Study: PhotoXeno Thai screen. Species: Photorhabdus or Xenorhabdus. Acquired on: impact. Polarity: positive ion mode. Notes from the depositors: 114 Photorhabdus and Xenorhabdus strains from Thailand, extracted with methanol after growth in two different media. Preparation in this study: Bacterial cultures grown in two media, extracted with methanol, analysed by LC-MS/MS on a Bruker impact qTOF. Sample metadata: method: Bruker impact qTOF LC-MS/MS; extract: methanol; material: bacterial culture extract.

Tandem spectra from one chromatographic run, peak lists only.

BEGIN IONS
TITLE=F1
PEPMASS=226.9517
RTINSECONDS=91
97.0739 14
108.9867 38
122.0614 19
122.0902 12
139.0568 21
149.1082 16
155.0602 16
158.9646 100
181.1031 14
192.0512 12
END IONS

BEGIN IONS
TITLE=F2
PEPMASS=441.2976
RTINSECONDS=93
116.0697 36
169.1334 62
197.1284 30
227.1022 39
230.1139 100
244.1293 40
249.0606 19
305.0531 15
326.1706 27
441.2978 40
END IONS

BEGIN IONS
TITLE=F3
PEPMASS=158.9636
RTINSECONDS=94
105.0663 14
115.0529 77
116.0482 25
117.0555 100
128.0473 19
130.0638 62
132.0811 18
142.0654 20
143.0716 14
144.0791 32
END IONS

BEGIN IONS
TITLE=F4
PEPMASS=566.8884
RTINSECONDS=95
110.0698 23
158.9646 54
175.0342 36
226.9524 100
249.0609 73
273.0846 30
283.1063 24
303.0970 23
305.0537 45
563.2213 18
END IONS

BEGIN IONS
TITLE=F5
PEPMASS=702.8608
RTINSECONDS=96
158.9642 22
175.0341 100
226.9513 54
244.1289 29
249.0598 31
273.0833 36
401.1755 23
441.2973 78
442.3052 28
477.1965 28
END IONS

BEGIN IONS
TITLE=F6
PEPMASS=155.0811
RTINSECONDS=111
103.0528 10
115.0537 61
116.0606 8
117.0565 37
117.0683 42
127.0536 24
130.0637 8
142.0649 10
143.0725 54
144.0801 100
END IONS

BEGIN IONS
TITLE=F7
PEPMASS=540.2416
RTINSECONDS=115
199.0707 41
199.1803 29
216.0980 100
244.0934 36
281.1129 34
314.0747 28
329.1815 55
342.1656 37
442.2663 63
540.2433 23
END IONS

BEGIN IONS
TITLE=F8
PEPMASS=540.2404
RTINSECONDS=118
199.0710 63
199.1798 35
216.0974 100
244.0929 56
281.1129 63
314.0747 43
329.1823 99
342.1646 57
442.2661 96
540.2411 36
END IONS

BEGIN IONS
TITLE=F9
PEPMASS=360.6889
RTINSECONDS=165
110.0698 100
116.0694 57
129.1009 47
141.1006 10
144.0805 9
156.0769 10
176.1187 14
181.0971 19
209.0920 11
289.1584 9
END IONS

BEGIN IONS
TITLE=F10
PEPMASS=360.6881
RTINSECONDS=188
110.0702 100
116.0696 56
129.1012 50
156.0763 9
166.0610 8
176.1181 12
226.1181 5
235.1193 6
251.1494 5
289.1577 7
END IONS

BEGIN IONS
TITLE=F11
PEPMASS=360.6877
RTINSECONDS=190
110.0701 59
116.0695 100
129.1010 37
156.0762 10
166.0613 8
251.1503 7
253.1288 7
289.1590 21
303.1563 9
360.6874 79
END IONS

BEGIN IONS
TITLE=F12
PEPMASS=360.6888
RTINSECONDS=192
110.0700 56
116.0695 100
129.1013 39
156.0763 9
181.0969 10
209.0915 7
289.1588 18
303.1556 8
355.1611 6
360.6872 62
END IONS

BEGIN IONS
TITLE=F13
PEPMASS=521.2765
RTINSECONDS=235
183.1488 4
195.1128 2
211.1439 7
217.1182 13
218.1213 1
245.1129 1
308.1966 3
314.1706 100
315.1737 14
521.2768 2
END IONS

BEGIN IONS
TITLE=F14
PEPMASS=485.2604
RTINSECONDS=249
116.0695 4
120.0795 18
147.0756 6
213.1237 4
217.1333 36
244.1284 20
245.1137 100
246.1174 8
341.1819 18
392.1831 4
END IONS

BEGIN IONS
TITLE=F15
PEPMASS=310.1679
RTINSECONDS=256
104.0515 92
120.0797 15
129.1013 20
130.0853 14
147.1120 32
217.1333 27
226.1546 13
244.1654 100
245.1287 11
245.1681 12
END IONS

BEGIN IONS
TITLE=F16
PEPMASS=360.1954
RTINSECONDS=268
104.0513 33
116.0693 40
120.0797 27
213.1241 15
217.1336 97
218.1370 15
229.1544 100
245.1280 48
263.1387 28
360.1938 28
END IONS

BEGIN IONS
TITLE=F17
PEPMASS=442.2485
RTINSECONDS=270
169.1331 7
197.1281 14
213.0874 12
215.1383 9
217.1182 100
218.1211 10
229.1544 7
244.1283 6
344.1812 31
345.1836 6
END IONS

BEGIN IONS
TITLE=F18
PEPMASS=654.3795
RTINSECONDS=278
183.1490 46
211.1441 48
212.1030 47
244.1290 42
314.1711 15
325.1866 36
330.2018 41
422.2391 15
541.2980 18
654.3803 100
END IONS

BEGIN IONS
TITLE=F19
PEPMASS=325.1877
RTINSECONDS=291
98.0586 18
116.0695 21
120.0797 90
121.0823 8
143.1168 7
154.0732 36
217.1336 12
229.1550 6
245.1279 100
246.1317 21
END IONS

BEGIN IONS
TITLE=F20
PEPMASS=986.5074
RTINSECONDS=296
227.1026 5
245.1282 7
344.1815 18
351.2027 5
374.1711 6
439.2899 7
491.2495 100
492.2524 27
493.2539 4
496.2754 5
END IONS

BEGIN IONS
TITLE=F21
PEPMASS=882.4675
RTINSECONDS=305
278.1492 13
296.1606 18
322.1776 13
326.2069 19
339.2025 22
447.2263 12
544.2789 100
545.2809 27
864.4570 15
882.4674 66
END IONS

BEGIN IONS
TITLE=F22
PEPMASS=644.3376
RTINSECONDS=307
155.0811 33
169.1332 25
183.1488 43
211.1435 35
229.1543 66
230.1141 26
250.1549 36
326.2077 100
327.2092 24
343.1967 71
END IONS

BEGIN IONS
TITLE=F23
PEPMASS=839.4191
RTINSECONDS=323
155.0803 42
183.1483 52
217.1332 34
230.1132 94
245.1288 37
326.2082 48
337.2233 79
344.1639 50
365.2172 100
594.3250 73
END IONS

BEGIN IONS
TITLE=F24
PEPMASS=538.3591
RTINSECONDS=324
183.1489 61
187.1073 17
211.1437 69
215.1390 75
229.1545 59
326.2071 100
327.2097 19
328.2224 26
425.2752 56
538.3596 18
END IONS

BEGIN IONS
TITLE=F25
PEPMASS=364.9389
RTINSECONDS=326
129.1014 26
229.1543 12
285.8737 10
343.0576 9
354.9341 38
355.2681 36
360.9373 93
361.2716 100
361.9407 12
364.9371 28
END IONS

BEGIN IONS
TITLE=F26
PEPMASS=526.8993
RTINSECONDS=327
116.0698 15
129.1016 15
183.1487 15
211.1434 22
215.1388 29
229.1543 26
244.1294 13
326.2079 23
360.9363 14
526.8996 100
END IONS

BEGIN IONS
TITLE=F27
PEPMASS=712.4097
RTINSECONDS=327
141.1016 5
183.1241 7
223.1188 7
229.1544 19
230.1136 5
326.2084 6
439.2464 7
540.9017 6
599.3279 5
712.4111 100
END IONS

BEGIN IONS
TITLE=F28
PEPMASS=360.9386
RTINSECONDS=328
129.1013 11
229.1544 5
239.0275 11
241.0430 10
267.0223 7
342.0539 41
343.0568 7
354.9341 32
355.2673 22
360.9375 100
END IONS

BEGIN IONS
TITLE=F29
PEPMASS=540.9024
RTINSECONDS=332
116.0693 40
183.1489 33
211.1439 71
215.1389 38
229.1544 100
244.1294 32
310.2120 51
423.2961 28
538.3584 54
540.9036 85
END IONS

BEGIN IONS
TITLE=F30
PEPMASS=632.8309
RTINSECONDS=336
147.0755 9
229.1539 12
244.1290 100
245.1306 16
326.2078 8
337.2228 8
360.1915 14
365.2177 12
609.3389 16
629.3650 7
END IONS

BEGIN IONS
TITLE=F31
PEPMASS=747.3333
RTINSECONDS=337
129.1015 10
147.1125 18
217.1331 12
226.1550 18
229.1540 42
244.1653 100
245.1685 17
357.1126 31
360.1907 10
747.3342 88
END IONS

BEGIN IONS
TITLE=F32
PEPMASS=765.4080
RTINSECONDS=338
211.1447 8
229.1546 30
248.1244 15
308.1610 8
308.1974 18
326.2073 7
409.2445 16
530.2977 10
555.3128 100
556.3165 30
END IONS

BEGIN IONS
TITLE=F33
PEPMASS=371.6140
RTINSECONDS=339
116.0698 81
120.0799 38
129.1017 100
166.0872 20
229.1549 28
344.2526 20
356.2735 44
365.9438 77
366.2780 36
369.9415 41
END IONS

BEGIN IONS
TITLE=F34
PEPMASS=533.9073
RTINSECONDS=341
129.1012 10
155.0812 5
229.1543 23
230.1575 3
385.2919 3
524.9016 3
525.3981 3
530.2961 7
531.2983 3
533.9070 100
END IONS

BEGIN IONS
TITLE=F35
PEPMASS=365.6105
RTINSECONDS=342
129.1012 61
279.8643 15
285.8738 23
335.2475 22
353.9307 25
354.2646 17
359.9392 100
360.2726 35
361.9400 14
362.2747 12
END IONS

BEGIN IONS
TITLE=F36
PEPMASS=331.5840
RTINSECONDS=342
100.0743 5
110.0585 12
111.0430 10
128.0697 74
144.0800 15
146.0803 10
161.1071 5
170.0808 100
171.0846 8
188.0916 37
END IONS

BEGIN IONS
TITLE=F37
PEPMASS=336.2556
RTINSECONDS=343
110.0593 13
111.0427 9
128.0696 82
144.0799 24
146.0805 13
161.1068 8
170.0810 100
171.0848 11
174.0552 9
188.0916 41
END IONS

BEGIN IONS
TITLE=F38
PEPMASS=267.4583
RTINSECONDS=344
95.0841 7
97.0999 6
101.1059 5
107.0840 5
121.1001 5
129.1012 100
130.1040 6
240.1708 6
257.1971 17
264.8538 7
END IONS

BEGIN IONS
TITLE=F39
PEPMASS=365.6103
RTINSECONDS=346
97.0998 8
129.1014 49
279.8643 15
285.8741 21
335.2474 19
335.7490 7
353.9308 25
354.2652 16
359.9395 100
360.2727 35
END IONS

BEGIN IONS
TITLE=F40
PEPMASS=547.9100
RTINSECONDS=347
129.1012 6
183.1490 4
211.1444 10
229.1547 3
326.2065 4
342.2390 4
365.9444 6
439.2910 13
539.4016 4
547.9102 100
END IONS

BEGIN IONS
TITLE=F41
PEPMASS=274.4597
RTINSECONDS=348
95.0842 8
97.0997 9
107.0842 8
129.1014 100
130.1040 8
141.1018 6
186.1233 6
255.1818 9
260.8573 11
268.1772 8
END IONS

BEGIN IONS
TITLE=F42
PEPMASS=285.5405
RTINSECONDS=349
98.0583 13
120.0797 100
126.0541 16
132.1011 46
169.1336 32
195.1131 17
197.1284 65
207.1314 15
217.1333 16
245.1290 8
END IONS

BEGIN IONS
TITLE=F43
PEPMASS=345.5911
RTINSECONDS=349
116.0687 94
120.0800 75
129.1023 100
144.0446 47
144.0799 47
188.0689 35
285.8713 33
315.1533 62
343.1387 57
343.2032 42
END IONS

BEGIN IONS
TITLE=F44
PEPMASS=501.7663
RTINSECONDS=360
116.0695 100
117.0726 9
120.0798 18
132.1017 10
134.0696 8
156.1004 11
184.0765 10
213.1214 12
229.1550 22
365.9433 12
END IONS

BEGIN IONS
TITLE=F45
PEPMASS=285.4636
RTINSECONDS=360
107.0469 4
120.0798 5
129.1012 25
132.1017 6
144.0801 100
145.0758 75
146.0795 5
156.1010 4
221.0922 10
276.2041 4
END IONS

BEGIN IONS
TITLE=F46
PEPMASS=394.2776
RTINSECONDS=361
116.0698 38
129.1020 29
360.2696 15
365.9439 100
366.2764 23
389.9477 17
390.2845 74
391.9430 27
392.2209 16
394.2824 31
END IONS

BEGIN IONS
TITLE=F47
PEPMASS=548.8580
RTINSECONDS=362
116.0694 8
211.1435 7
229.1546 38
230.1579 5
244.1308 4
266.0849 4
283.1111 4
322.1749 6
326.2075 100
327.2105 17
END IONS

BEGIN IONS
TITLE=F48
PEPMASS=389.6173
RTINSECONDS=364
116.0695 56
129.1015 44
132.1006 41
171.1484 100
199.1437 62
229.0957 47
347.1987 57
355.1838 47
382.9418 54
383.9449 49
END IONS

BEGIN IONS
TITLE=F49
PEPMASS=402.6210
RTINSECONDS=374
129.1012 16
318.8783 6
319.2116 6
365.9433 7
392.9452 16
393.2788 23
396.9499 11
398.9477 80
399.2822 100
399.9510 12
END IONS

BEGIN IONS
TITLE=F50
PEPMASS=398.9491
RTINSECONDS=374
129.1011 6
318.8791 4
319.2130 3
359.9390 3
365.9435 4
386.9403 3
392.9447 21
393.2786 13
396.9490 4
398.9480 100
END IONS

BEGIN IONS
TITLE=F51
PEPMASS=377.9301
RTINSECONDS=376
116.0695 53
120.0795 18
129.1016 46
132.1007 20
350.9406 22
368.9388 30
369.2725 23
374.2792 46
374.9426 100
375.2752 89
END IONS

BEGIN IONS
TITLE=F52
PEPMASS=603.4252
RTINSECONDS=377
116.0690 40
129.1024 25
217.1325 18
229.1547 100
230.1572 17
244.1299 21
314.1695 21
326.2077 40
360.1889 31
603.4252 81
END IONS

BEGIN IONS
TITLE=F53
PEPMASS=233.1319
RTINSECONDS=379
102.0366 30
105.0694 26
115.0522 21
117.0686 100
129.1011 28
132.0473 28
134.0972 14
143.0692 13
149.0728 43
152.1049 13
END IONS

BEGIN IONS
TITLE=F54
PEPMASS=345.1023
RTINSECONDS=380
120.0794 6
129.1008 10
144.0818 3
204.0328 4
229.1516 4
242.0742 74
243.0774 14
267.0537 6
322.9086 5
345.1012 100
END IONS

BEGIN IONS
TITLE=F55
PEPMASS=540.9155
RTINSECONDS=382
116.0696 22
211.1448 11
229.1545 100
230.1573 12
244.1281 19
287.1430 11
311.1594 20
326.2054 21
403.2877 12
540.9130 27
END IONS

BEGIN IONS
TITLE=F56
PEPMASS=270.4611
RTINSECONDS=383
95.0838 18
121.1003 6
129.1011 100
130.1042 6
143.0264 6
155.0811 18
255.1824 11
257.1960 11
260.8567 6
264.8535 6
END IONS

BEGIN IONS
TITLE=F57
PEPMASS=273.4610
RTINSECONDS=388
101.1057 2
105.0692 3
112.0766 3
116.0482 16
129.1014 27
132.0107 9
144.0437 100
145.0473 7
157.1048 2
268.1759 3
END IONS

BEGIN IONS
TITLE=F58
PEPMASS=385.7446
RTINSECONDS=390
120.0797 100
132.1008 58
171.1493 32
184.1388 27
195.1122 10
197.1279 16
198.1359 12
199.1440 42
298.2116 18
342.1810 25
END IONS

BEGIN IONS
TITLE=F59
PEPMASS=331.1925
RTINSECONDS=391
105.0682 3
117.0689 6
120.0800 7
129.1010 14
143.0710 3
144.0427 3
144.0799 100
145.0825 12
188.1171 10
331.1907 10
END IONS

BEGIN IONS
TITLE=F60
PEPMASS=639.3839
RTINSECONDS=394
116.0684 15
147.0746 22
169.1351 19
197.1281 13
229.1562 26
244.1292 100
245.1307 16
295.2012 15
326.2087 23
440.2505 17
END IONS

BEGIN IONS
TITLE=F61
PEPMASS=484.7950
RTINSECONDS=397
120.0793 19
132.1009 89
297.1861 100
297.6876 32
298.1764 25
342.1805 14
345.7128 65
346.2145 24
397.2437 41
473.2744 21
END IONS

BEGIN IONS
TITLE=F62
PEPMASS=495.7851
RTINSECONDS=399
132.1007 10
169.1335 9
171.1123 11
197.1286 8
199.1078 16
298.1771 7
308.1772 12
445.2614 34
445.7635 21
495.7844 100
END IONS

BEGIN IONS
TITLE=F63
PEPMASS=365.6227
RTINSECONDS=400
95.0840 23
116.0692 22
129.1014 100
140.1403 21
244.1288 46
276.2043 25
340.9270 23
359.9437 85
360.2780 29
363.2268 31
END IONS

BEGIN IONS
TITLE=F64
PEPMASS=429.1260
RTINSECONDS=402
116.0688 24
120.0793 45
129.1021 74
132.1021 21
169.1332 70
184.1383 21
197.1284 87
296.1960 100
393.2496 25
395.2648 58
END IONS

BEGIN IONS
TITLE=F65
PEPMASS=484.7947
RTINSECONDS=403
120.0802 15
132.1012 85
279.1702 13
297.1867 100
297.6880 33
298.1794 15
345.7126 84
346.2144 34
397.2433 28
473.2753 27
END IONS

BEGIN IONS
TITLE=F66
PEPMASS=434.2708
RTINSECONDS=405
120.0798 31
129.1015 27
132.1008 82
169.1333 30
197.1279 51
247.1643 55
295.1886 87
296.1969 70
395.2656 100
430.2916 28
END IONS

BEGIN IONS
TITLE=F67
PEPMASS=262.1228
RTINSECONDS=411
115.0533 4
128.0611 12
129.0689 23
139.0531 2
155.0597 3
156.0802 6
183.0687 3
184.0756 100
185.0787 13
262.1228 61
END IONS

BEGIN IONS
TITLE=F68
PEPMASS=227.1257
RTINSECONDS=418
139.0407 4
144.0433 8
155.0601 8
156.0674 18
166.0530 10
184.0631 100
185.0668 10
194.0589 7
212.0578 75
213.0615 9
END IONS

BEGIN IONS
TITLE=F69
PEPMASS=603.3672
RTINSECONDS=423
116.0701 21
132.1015 29
326.2063 21
367.2339 30
415.7616 80
416.2637 40
464.2881 27
464.7862 20
473.2759 100
474.2778 34
END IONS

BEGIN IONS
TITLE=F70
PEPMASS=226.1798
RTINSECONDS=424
130.0638 17
136.0625 13
137.0706 14
159.0913 31
184.0630 35
185.1079 16
212.0578 32
213.1022 34
214.1098 100
215.1123 11
END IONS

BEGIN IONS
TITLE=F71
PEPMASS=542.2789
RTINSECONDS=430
116.0695 100
136.0753 47
183.1494 30
213.0860 19
229.1556 18
326.2075 26
337.2233 21
437.2102 20
473.2726 27
485.7375 17
END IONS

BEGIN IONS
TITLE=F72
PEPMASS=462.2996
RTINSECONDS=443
95.0837 10
101.1059 12
129.1013 100
130.0853 84
147.1124 95
186.1260 11
204.1340 48
213.1675 12
241.1608 19
462.2997 92
END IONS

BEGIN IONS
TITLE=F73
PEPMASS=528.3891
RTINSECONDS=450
100.1107 100
101.1140 6
128.1062 2
156.1012 2
213.1965 6
241.1910 10
288.2064 14
289.2096 2
368.2902 39
369.2931 8
END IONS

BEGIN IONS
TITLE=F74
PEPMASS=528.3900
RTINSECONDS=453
100.1108 100
128.1064 26
130.0645 9
156.1015 22
213.1966 7
229.1557 7
241.1903 17
288.2053 12
368.2896 54
369.2920 11
END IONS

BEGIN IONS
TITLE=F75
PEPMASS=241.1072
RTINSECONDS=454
98.0583 11
100.1110 9
103.0528 14
105.0684 100
106.0727 9
117.0665 6
120.0802 18
123.0039 7
125.1058 5
154.0728 12
END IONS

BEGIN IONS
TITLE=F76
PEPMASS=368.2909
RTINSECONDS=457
100.1106 100
101.1138 8
114.0897 2
128.1059 1
195.0627 26
196.0660 2
213.1963 4
241.1900 2
281.0993 37
282.1028 5
END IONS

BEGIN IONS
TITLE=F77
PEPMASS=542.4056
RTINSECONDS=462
100.1106 11
128.1059 83
129.1093 6
156.1011 100
157.1047 8
255.2064 12
283.2012 5
288.2066 6
382.3056 6
415.3064 2
END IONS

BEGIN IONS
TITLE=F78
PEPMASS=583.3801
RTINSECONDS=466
143.1175 21
169.1003 19
215.1405 26
232.1357 20
284.1953 49
286.1750 100
286.2188 21
357.2140 79
397.2821 29
583.3720 25
END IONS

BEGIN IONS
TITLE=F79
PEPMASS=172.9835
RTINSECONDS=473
100.9511 61
101.0151 62
103.0531 37
115.0530 85
116.0557 32
117.0561 35
117.0680 33
117.9771 100
118.0640 38
128.0497 34
END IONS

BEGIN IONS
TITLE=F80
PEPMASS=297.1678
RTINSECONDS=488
95.0830 10
105.0672 8
134.0589 9
139.0855 5
144.0812 9
146.0990 6
169.0832 38
195.0919 6
250.0394 6
297.1674 100
END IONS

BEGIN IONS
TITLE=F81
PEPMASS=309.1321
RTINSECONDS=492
129.1025 9
136.9503 5
136.9742 15
144.0431 15
144.0780 10
154.9845 7
163.0316 5
165.0503 8
209.0371 5
309.1307 100
END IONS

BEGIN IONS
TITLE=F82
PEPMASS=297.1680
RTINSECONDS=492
105.0670 32
108.0537 43
129.0988 37
134.9589 24
159.0902 33
176.1191 26
187.0853 46
221.1065 100
277.1367 33
297.1672 65
END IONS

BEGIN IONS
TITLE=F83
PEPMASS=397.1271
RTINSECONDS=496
117.0667 20
122.0957 20
140.1046 20
144.0789 21
147.0436 17
152.1062 28
188.1446 30
234.1512 21
284.0518 18
397.1267 100
END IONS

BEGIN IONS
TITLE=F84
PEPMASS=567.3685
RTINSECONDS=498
143.1170 26
171.1125 24
284.1985 21
286.1759 17
468.3144 14
517.8336 16
518.3366 12
553.3723 22
553.8757 11
567.3688 100
END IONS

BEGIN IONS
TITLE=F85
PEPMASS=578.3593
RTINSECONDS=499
143.1170 100
171.1118 59
185.1647 18
187.1065 16
225.1228 19
284.1984 22
475.0650 23
493.3059 28
522.3557 25
578.3663 19
END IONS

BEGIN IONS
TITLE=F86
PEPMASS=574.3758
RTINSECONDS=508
141.1014 23
143.0808 34
143.1167 100
169.0974 20
171.1127 87
185.1655 19
197.1286 23
215.1384 30
284.1953 31
286.1754 57
END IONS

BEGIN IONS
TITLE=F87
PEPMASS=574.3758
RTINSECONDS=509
143.0808 14
143.1175 46
171.1126 49
284.1971 23
286.1758 29
357.2133 15
524.8455 16
560.3799 25
560.8788 13
574.3747 100
END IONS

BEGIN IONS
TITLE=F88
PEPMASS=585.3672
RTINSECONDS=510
143.1170 100
144.1188 7
171.1132 62
185.1670 10
284.1971 15
443.7710 8
500.3146 23
500.8133 7
549.8489 8
585.3676 24
END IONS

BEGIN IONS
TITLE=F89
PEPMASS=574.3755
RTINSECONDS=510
143.1171 32
171.1126 38
213.1598 10
284.1967 24
286.1755 16
475.3248 14
517.8323 12
524.8426 14
560.3785 15
574.3758 100
END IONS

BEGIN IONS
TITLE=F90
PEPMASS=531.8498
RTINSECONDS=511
143.0804 25
185.1644 19
199.1434 23
213.1602 22
286.1738 25
357.2129 22
390.0199 22
482.3152 19
517.8530 29
531.8483 100
END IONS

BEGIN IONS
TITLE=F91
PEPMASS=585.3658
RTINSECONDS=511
143.1167 36
171.1123 37
284.1983 10
443.7713 5
500.3155 29
500.8136 18
549.8508 5
550.3413 4
574.3737 9
585.3681 100
END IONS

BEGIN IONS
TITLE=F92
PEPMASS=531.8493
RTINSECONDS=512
185.1642 13
213.1591 16
215.1385 21
286.1747 18
357.2140 13
475.3084 18
482.3162 22
517.8500 18
518.3535 18
531.8491 100
END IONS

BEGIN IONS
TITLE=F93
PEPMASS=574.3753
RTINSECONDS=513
143.1171 22
171.1134 32
284.1962 21
286.1742 10
489.3252 15
524.8447 9
525.3503 10
560.3804 23
560.8810 10
574.3755 100
END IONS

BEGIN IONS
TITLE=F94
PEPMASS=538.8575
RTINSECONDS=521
122.0805 23
143.0808 33
185.1652 23
213.1595 35
286.1759 26
357.2123 35
482.3167 20
489.3266 23
524.8612 36
538.8575 100
END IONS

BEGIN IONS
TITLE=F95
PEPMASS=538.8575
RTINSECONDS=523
185.1637 24
213.1598 22
215.1392 13
286.1754 21
357.2145 22
482.3146 13
489.3245 20
524.8591 21
525.3614 14
538.8565 100
END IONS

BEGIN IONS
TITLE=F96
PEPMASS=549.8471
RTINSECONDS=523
131.1176 19
185.1649 100
186.1706 20
213.1594 59
443.7697 21
444.2803 29
500.3163 41
500.8183 22
547.9141 23
549.8451 62
END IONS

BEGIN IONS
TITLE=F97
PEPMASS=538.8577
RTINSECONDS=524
185.1654 16
213.1599 17
286.1748 21
357.2128 18
482.3136 15
489.3244 16
489.8261 12
524.8620 23
525.3619 18
538.8569 100
END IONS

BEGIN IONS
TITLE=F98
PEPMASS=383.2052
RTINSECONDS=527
130.0647 12
136.9739 48
154.9834 14
214.1806 19
214.9884 20
255.1201 100
256.1255 11
279.1556 19
381.1535 12
383.2036 99
END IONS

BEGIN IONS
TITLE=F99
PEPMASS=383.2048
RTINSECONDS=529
127.0344 8
136.9738 23
154.9870 5
214.1823 7
214.9881 10
237.1085 6
255.1203 63
256.1229 8
279.1567 17
383.2042 100
END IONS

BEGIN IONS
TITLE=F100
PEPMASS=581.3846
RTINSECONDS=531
143.0820 19
143.1171 100
169.0965 54
169.1330 18
171.1122 50
185.1653 18
213.1584 18
215.1391 45
284.1982 31
286.1776 37
END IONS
